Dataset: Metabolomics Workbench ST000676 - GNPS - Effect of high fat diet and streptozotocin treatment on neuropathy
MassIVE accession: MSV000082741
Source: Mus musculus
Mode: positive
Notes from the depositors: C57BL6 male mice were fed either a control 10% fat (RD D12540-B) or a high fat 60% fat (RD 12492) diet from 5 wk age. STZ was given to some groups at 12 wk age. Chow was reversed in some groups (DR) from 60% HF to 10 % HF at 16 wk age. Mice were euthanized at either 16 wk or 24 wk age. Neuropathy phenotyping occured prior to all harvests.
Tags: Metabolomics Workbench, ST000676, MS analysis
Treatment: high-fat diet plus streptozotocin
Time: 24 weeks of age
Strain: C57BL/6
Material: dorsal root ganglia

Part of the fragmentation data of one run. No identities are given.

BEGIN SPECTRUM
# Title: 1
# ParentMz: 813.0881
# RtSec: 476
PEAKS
184.0729;0.47
264.2697;0.13
265.2726;0.13
614.6161;0.11
630.6185;0.05
631.6239;0.10
632.6255;0.38
650.6395;0.07
794.6798;1.00
795.6850;0.08
END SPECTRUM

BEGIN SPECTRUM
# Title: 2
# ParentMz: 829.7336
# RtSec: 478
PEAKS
184.0732;0.23
185.0762;0.06
631.6250;0.05
632.6393;0.06
648.6291;0.12
649.6360;0.65
650.6450;0.12
666.6431;0.18
667.6461;1.00
794.6824;0.07
811.6913;0.06
812.6977;0.19
END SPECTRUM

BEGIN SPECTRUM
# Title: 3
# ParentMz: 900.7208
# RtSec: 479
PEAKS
184.0729;0.08
715.6631;0.15
842.6679;1.00
900.7101;0.39
END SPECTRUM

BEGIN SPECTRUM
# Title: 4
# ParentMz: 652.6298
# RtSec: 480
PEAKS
252.2664;0.04
264.2689;0.22
355.2852;0.11
379.2866;0.14
381.3035;0.06
407.3148;0.04
547.4747;0.05
575.5053;0.09
604.6014;0.06
616.6051;0.23
634.6228;1.00
652.6386;0.74
END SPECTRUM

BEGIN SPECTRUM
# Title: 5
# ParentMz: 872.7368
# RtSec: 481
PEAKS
184.0712;0.04
687.6318;0.76
814.6998;0.05
872.7396;1.00
END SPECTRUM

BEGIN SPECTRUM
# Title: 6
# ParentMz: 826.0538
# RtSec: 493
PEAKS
262.2523;0.11
263.2531;0.08
627.6051;0.04
627.6294;0.10
645.6418;0.29
664.6666;0.09
766.6005;0.04
807.6951;1.00
808.6465;0.04
808.6934;0.04
815.7380;0.07
END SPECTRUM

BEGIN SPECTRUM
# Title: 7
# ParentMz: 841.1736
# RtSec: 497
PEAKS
184.0730;1.00
292.3000;0.04
293.3036;0.05
642.6465;0.08
657.6169;0.04
659.6597;0.06
660.6566;0.21
661.6534;0.05
781.6136;0.12
782.5718;0.05
815.7075;0.11
822.7129;0.60
823.7072;0.14
837.6797;0.16
841.1739;0.98
END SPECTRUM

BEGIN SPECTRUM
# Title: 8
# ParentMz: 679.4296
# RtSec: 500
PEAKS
264.2557;0.09
282.2729;0.05
343.0576;0.07
361.1359;0.04
399.1225;0.09
455.1734;0.21
511.2474;1.00
567.2971;0.21
567.3159;0.22
623.3412;0.15
623.3763;0.51
661.6505;0.06
662.6564;0.06
679.4294;0.52
END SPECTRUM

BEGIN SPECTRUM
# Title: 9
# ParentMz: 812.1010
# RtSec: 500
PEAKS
264.2688;0.20
614.6255;0.18
632.6351;0.54
650.6481;0.09
794.6884;1.00
END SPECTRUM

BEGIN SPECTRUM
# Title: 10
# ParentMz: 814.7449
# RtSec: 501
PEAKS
264.2695;0.13
265.2730;0.12
266.2765;0.05
615.6296;0.05
616.6324;0.15
632.6362;0.09
633.6406;0.17
634.6436;0.46
652.6541;0.08
796.6956;1.00
END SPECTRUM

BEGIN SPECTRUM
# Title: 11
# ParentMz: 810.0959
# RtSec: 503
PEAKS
184.0761;0.06
264.2697;0.61
282.2771;0.04
391.3269;0.09
392.2899;0.35
392.3147;0.09
419.3548;0.93
423.3737;0.08
618.5983;0.11
618.6281;0.12
625.5211;0.07
630.6212;1.00
632.6332;0.16
633.6561;0.07
648.6041;0.10
648.6349;0.39
669.6047;0.42
669.6458;0.05
792.6376;0.30
792.6786;0.50
795.6788;0.08
795.6999;0.08
END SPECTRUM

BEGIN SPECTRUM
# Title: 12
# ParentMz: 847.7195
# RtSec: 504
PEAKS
184.0735;0.49
185.0769;0.19
186.0767;0.10
650.6470;0.43
662.6182;0.29
668.6580;1.00
812.6891;0.05
830.7085;0.76
END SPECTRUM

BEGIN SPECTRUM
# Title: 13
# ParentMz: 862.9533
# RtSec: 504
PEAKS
184.0755;0.07
354.4101;1.00
355.4150;0.69
504.3673;0.10
508.5597;0.07
647.6403;0.10
650.6398;0.08
662.6240;0.13
665.6783;0.11
668.6630;0.09
677.6254;0.30
677.6585;0.09
682.6719;0.12
689.6294;0.10
689.6460;0.14
803.6231;0.09
804.6636;0.38
827.7073;0.73
845.7256;0.54
845.7887;0.06
847.6903;0.08
862.9487;0.43
END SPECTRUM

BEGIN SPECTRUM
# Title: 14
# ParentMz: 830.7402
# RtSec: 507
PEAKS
184.0731;0.60
185.0758;0.08
632.6319;0.06
650.6467;0.60
668.6583;1.00
689.6379;0.16
812.6979;0.15
END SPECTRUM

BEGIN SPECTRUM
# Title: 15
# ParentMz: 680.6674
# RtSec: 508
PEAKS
381.3009;0.14
383.3166;0.29
407.3167;0.36
409.3333;0.12
439.2041;0.06
495.2661;0.22
551.3293;0.23
575.5078;0.46
607.3907;0.33
662.6493;0.10
663.4577;1.00
680.6669;0.27
END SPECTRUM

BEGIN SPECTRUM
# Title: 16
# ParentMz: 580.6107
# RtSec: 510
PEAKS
59.0609;0.02
240.2684;0.02
268.3004;0.24
284.2982;0.01
286.3124;0.03
296.3360;0.01
301.1447;0.16
302.1446;0.20
312.3257;0.09
522.5578;0.12
522.5960;0.01
562.5909;0.28
563.5657;0.02
563.5896;0.02
580.6060;1.00
END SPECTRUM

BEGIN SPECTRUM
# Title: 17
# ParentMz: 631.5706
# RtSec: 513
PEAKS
175.1493;0.01
185.1307;0.01
189.1641;0.01
203.1785;0.02
245.2294;0.01
250.2549;0.01
252.2715;0.01
262.2527;0.07
263.2563;0.06
264.2684;0.07
265.2728;0.04
269.2259;0.05
280.2664;0.01
281.2643;0.01
287.2386;0.12
361.2777;0.05
363.2878;0.02
601.6069;0.01
613.5657;0.08
613.6166;0.04
629.5660;0.01
631.5771;1.00
END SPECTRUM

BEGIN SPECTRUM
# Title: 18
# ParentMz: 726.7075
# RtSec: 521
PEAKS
59.0607;0.05
308.2934;0.67
337.2745;0.07
339.2878;0.20
388.2528;0.07
585.5376;0.07
606.5436;0.05
606.5702;0.03
619.6199;0.03
620.6304;0.10
685.4066;0.03
685.4418;0.38
708.5967;0.08
726.7098;1.00
END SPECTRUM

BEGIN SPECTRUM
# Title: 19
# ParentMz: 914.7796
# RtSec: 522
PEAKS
59.0632;0.01
184.0707;0.01
492.3901;0.01
524.5839;0.02
618.6108;0.01
632.6523;0.01
658.6620;0.01
676.6516;0.02
676.6986;0.01
809.7060;0.01
811.5538;0.01
812.7272;0.01
826.7007;0.01
827.5786;0.01
838.7209;0.06
854.5912;0.03
854.6227;0.02
854.7208;0.01
855.6218;0.01
856.7172;0.14
878.6996;0.01
914.7778;1.00
END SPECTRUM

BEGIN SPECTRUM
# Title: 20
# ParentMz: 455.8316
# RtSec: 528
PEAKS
321.2115;1.00
407.3225;0.27
455.8351;0.34
END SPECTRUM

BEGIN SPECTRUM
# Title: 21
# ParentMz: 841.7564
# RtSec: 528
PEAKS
264.2690;0.13
265.2723;0.06
643.6534;0.13
660.6678;0.07
661.6714;0.39
679.6791;0.04
823.7261;1.00
END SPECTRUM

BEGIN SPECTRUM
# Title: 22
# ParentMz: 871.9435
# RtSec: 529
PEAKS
184.0730;1.00
691.6809;0.05
853.7303;0.16
869.9346;0.07
END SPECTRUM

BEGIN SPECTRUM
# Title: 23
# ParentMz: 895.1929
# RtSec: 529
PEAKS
146.9810;0.11
467.2560;0.04
689.6469;0.27
690.6547;0.11
711.6240;0.84
712.6279;0.26
835.6213;1.00
836.6258;0.54
895.2032;0.37
END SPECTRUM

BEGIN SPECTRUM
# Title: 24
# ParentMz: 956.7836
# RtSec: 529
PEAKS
184.0722;0.08
873.7146;0.16
898.7281;1.00
956.7878;0.26
END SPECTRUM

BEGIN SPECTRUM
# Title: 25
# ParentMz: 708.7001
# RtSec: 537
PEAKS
59.0630;0.10
263.2350;0.04
407.3156;0.48
409.3324;0.57
411.3486;0.41
603.5316;0.79
708.6992;1.00
END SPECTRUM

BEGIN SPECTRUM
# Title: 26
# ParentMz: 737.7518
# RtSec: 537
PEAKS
88.1123;0.09
178.9973;0.02
310.3052;0.03
432.2930;0.03
438.3749;0.03
439.3729;0.05
450.3025;0.03
579.5219;0.02
579.5454;0.06
603.5488;0.03
604.5510;0.05
632.6239;0.09
632.6511;0.03
636.6318;0.03
647.6085;0.03
650.6467;0.12
684.5535;0.04
684.5837;0.04
702.5693;0.17
720.5224;0.57
720.5718;0.03
737.7544;1.00
END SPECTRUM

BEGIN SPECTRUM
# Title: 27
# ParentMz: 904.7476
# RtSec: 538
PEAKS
184.0742;0.06
577.5209;0.10
605.4824;0.16
631.4935;0.18
719.6882;0.04
846.6910;0.84
887.7246;0.05
904.7518;1.00
END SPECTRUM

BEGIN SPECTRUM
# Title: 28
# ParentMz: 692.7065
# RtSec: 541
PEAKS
59.0628;0.09
301.1412;0.06
302.1415;0.02
413.2660;0.11
414.2711;0.19
577.5217;0.38
634.6556;0.06
692.7070;1.00
END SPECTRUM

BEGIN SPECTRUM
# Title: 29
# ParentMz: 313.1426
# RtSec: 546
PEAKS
91.0540;0.73
149.0221;1.00
165.1258;0.06
170.1226;0.05
205.0843;0.15
205.0968;0.08
212.1396;0.04
239.0701;0.06
313.1445;0.46
END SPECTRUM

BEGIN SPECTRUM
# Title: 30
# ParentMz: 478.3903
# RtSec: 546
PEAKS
88.1126;1.00
478.3902;0.92
END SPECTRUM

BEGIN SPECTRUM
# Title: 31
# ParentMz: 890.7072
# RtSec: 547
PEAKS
184.0705;0.11
573.4896;0.35
575.5041;0.28
599.5077;0.12
601.5195;0.36
603.5531;0.04
705.6751;0.08
803.5658;0.08
832.7183;0.06
837.7280;0.08
855.7493;1.00
872.7089;0.16
872.7526;0.05
873.7109;0.04
873.7597;0.15
886.7391;0.28
END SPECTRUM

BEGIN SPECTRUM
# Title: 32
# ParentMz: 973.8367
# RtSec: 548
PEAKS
184.0718;0.07
872.7109;0.48
886.7336;1.00
973.8441;0.10
END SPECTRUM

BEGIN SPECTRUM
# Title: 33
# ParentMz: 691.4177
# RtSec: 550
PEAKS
301.1411;0.31
413.2667;1.00
691.4194;0.35
END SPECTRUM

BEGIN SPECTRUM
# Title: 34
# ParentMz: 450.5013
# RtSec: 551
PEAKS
59.0624;0.21
60.0650;0.01
60.0828;0.01
149.0226;0.01
149.0317;0.01
282.3193;0.02
284.3284;0.06
312.3669;0.01
338.3745;0.02
340.3960;0.01
368.2484;0.01
394.2064;0.01
415.3427;0.02
450.5053;1.00
END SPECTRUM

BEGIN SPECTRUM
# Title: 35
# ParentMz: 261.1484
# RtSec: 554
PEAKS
98.9742;1.00
99.9734;0.13
140.9996;0.26
152.1103;0.05
158.9992;0.11
159.0353;0.41
160.0367;0.11
END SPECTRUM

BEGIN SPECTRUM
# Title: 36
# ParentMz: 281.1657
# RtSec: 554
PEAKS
149.0226;0.55
150.0256;0.83
151.0274;1.00
206.0902;0.06
207.0922;0.17
281.1651;0.23
END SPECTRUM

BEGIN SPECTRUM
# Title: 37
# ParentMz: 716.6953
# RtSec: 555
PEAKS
59.0630;0.16
326.3812;0.01
339.2984;0.01
429.3097;0.01
601.5236;0.02
698.7000;0.01
699.5991;0.06
716.6931;1.00
END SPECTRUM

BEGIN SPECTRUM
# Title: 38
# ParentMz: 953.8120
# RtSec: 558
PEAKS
59.0630;0.06
149.0246;0.07
184.0730;0.26
185.0732;0.06
205.0831;0.08
279.1557;0.30
291.2310;0.06
360.3584;0.08
628.4672;0.11
640.6289;1.00
658.6431;0.04
675.6742;0.39
712.6149;0.12
837.6760;0.05
846.5437;0.10
895.6791;0.21
895.7112;0.36
906.6854;0.07
923.7632;0.11
936.6938;0.53
936.7458;0.13
END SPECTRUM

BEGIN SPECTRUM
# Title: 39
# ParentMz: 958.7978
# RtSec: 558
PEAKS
184.0735;0.06
680.6249;0.16
900.7469;1.00
958.8013;0.50
END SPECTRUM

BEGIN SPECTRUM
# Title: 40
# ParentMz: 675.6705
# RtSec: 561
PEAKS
360.3528;0.15
640.6307;1.00
675.6688;0.13
END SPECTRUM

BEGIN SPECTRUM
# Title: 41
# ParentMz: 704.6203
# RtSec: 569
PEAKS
426.4695;1.00
704.6141;0.06
END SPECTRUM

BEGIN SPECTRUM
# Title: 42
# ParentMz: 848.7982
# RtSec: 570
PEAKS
184.0725;0.04
480.5454;0.03
480.5634;0.02
549.4969;0.02
575.5078;0.03
577.5226;0.02
661.5967;0.02
661.6231;0.03
662.6224;0.07
663.6259;0.38
761.5734;0.03
848.7925;1.00
END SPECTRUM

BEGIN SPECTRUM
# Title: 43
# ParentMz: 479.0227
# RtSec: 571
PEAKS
88.1121;1.00
89.1152;0.13
END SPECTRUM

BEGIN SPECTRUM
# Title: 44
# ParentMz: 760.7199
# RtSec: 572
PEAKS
184.0732;0.86
480.5504;0.39
481.5535;1.00
482.5585;0.98
760.7145;0.11
END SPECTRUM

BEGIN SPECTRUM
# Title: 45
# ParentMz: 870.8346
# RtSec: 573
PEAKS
184.0727;0.07
480.5516;1.00
870.8291;0.11
END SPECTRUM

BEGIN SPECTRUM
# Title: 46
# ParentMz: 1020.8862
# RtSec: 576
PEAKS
264.2689;0.08
558.5605;0.06
576.5737;0.11
1002.8781;1.00
1020.8875;0.82
END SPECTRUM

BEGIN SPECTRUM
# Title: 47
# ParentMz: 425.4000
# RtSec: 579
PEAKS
83.0870;0.01
85.1030;0.01
123.1165;0.02
300.3258;0.10
301.3294;0.22
425.3992;1.00
END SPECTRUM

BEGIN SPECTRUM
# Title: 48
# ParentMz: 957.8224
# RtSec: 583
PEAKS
59.0609;0.02
184.0738;0.02
494.5663;0.01
839.6947;0.01
870.6828;0.01
897.6294;0.02
897.6647;0.02
899.7027;0.01
957.8247;1.00
END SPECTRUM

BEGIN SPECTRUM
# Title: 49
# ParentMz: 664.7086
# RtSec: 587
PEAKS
262.2547;0.04
284.2956;0.11
439.2078;0.03
440.2117;0.09
495.2646;0.17
496.2727;0.33
549.4828;0.05
551.3322;0.11
552.3343;0.37
606.6566;0.86
607.3912;0.04
608.3929;0.49
628.6082;0.09
629.5377;0.06
629.6616;0.07
646.6208;0.29
647.6116;0.04
647.6655;0.17
664.7133;1.00
END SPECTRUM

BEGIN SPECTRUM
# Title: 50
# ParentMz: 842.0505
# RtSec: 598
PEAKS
184.0750;1.00
508.5918;0.72
509.5931;0.72
543.4429;0.19
575.4953;0.26
657.5767;0.41
END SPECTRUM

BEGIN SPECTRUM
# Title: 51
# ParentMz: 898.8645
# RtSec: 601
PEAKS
508.5837;0.92
597.4912;0.06
598.4949;0.19
599.5029;0.52
600.5091;0.94
601.5121;1.00
602.5258;0.19
603.5281;0.21
863.7446;0.10
881.7552;0.93
895.9058;0.04
END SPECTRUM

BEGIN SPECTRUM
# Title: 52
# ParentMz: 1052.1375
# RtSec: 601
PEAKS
264.2684;0.05
508.5823;0.73
624.6282;0.04
625.6348;0.06
632.6332;0.07
633.6398;0.11
651.6504;0.04
1033.9200;1.00
1052.1382;0.74
END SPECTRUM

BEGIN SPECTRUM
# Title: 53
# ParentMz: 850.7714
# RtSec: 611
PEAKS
549.4836;0.03
550.4832;0.06
551.4991;0.08
552.4963;0.05
552.5142;0.02
553.4988;0.04
553.5247;0.01
555.5334;0.01
573.5043;0.01
574.4885;0.01
575.4957;0.08
576.5026;0.12
577.5098;0.15
578.5148;0.12
579.5182;0.07
580.5287;0.01
603.5189;0.03
604.5299;0.02
605.5285;0.02
815.6497;0.01
833.7451;0.05
850.7716;1.00
END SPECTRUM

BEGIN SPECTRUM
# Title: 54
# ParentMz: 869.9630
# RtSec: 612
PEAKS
184.0709;0.61
523.4667;0.26
549.4800;0.31
573.4889;0.70
573.4988;0.53
575.4897;0.45
597.4781;1.00
599.5087;0.77
684.6044;0.29
685.5971;0.29
853.7425;0.43
869.9606;0.44
END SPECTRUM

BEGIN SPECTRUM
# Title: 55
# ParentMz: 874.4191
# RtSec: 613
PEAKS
573.4897;0.17
574.4923;0.41
575.5011;0.64
576.5077;1.00
577.5120;0.61
578.5228;0.13
579.5278;0.08
599.5047;0.22
600.5090;0.63
601.5138;0.51
602.5239;0.34
603.5280;0.24
689.6453;0.07
839.7422;0.05
856.7512;0.18
857.7549;0.41
END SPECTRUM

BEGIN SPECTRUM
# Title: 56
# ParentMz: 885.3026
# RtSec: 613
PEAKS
563.5096;0.06
564.5016;0.04
574.4951;0.05
575.5016;0.06
576.5076;0.07
577.5061;0.06
577.5341;0.04
580.8351;0.35
581.8332;0.25
587.5135;0.09
588.5152;0.05
589.5315;0.03
599.5018;0.04
599.5284;0.03
600.5019;0.07
600.5388;0.03
601.5151;0.09
603.5225;0.09
612.8881;0.19
613.8857;0.08
613.9121;0.04
885.3003;1.00
END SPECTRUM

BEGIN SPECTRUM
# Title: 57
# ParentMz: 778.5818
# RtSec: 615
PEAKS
116.1437;0.64
193.0137;0.04
221.0403;0.04
304.2624;0.05
387.2865;0.08
389.3037;0.14
473.3275;0.16
481.4724;0.09
491.3407;0.06
507.4878;0.10
523.5021;0.06
533.4802;0.05
535.5083;0.11
579.5215;0.06
605.5785;0.13
637.5798;0.07
663.6205;0.05
677.7538;0.07
725.6194;0.12
743.6289;0.56
761.6378;0.05
778.5743;1.00
END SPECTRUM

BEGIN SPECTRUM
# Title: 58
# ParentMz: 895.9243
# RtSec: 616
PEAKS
311.2397;0.05
313.2674;0.06
551.5074;1.00
575.4923;0.06
594.8385;0.05
599.4945;0.04
623.5056;0.65
624.5071;0.05
690.6620;0.07
712.6493;0.06
860.7058;0.10
878.7676;0.08
879.7350;0.09
879.7625;0.12
892.8552;0.06
END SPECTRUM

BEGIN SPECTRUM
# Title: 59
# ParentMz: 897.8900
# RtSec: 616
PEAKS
293.2244;0.05
311.2367;0.07
312.2405;0.05
313.2733;0.05
551.5045;0.64
552.5089;1.00
575.5073;0.07
576.5064;0.06
599.5057;0.52
600.5083;0.08
601.5216;0.60
603.5383;0.12
623.5048;0.28
624.5089;0.61
880.7535;0.30
881.7629;0.24
END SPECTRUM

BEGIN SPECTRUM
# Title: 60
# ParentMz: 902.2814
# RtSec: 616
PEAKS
596.8579;0.06
597.8657;1.00
598.8710;0.09
599.5018;0.05
600.5068;0.17
601.5154;0.36
602.5180;0.48
603.5272;0.41
604.5339;0.38
605.5389;0.10
606.5419;0.05
612.8864;0.05
613.8958;0.55
884.7737;0.28
885.7740;0.09
END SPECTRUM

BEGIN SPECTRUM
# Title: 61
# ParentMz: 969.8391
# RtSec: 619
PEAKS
88.1120;1.00
89.1159;0.11
536.6216;0.05
599.4952;0.06
601.5230;0.10
603.5418;0.06
625.5080;0.09
627.5366;0.11
651.5357;0.08
827.7255;0.05
903.7310;0.07
907.7531;0.07
END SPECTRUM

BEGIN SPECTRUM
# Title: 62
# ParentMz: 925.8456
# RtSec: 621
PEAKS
269.2275;0.05
287.2368;0.08
288.2410;0.04
313.2574;0.05
339.2902;0.12
340.2934;0.07
575.5062;0.05
576.5076;0.09
577.5214;0.14
578.5236;0.23
601.5204;0.08
602.5213;0.16
603.5370;0.55
604.5398;1.00
625.5206;0.35
626.5251;0.72
627.5365;0.07
628.5384;0.15
651.5388;0.11
652.5408;0.29
890.7645;0.08
908.7834;0.70
END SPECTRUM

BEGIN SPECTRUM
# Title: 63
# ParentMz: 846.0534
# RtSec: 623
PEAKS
124.9961;0.04
184.0680;0.45
184.0789;0.29
185.0746;0.10
536.6129;1.00
537.6135;0.27
547.4532;0.09
548.4609;0.18
549.4807;0.36
573.4924;0.41
574.4907;0.05
574.5049;0.14
575.5159;0.14
660.6074;0.10
661.6086;0.98
661.6563;0.20
END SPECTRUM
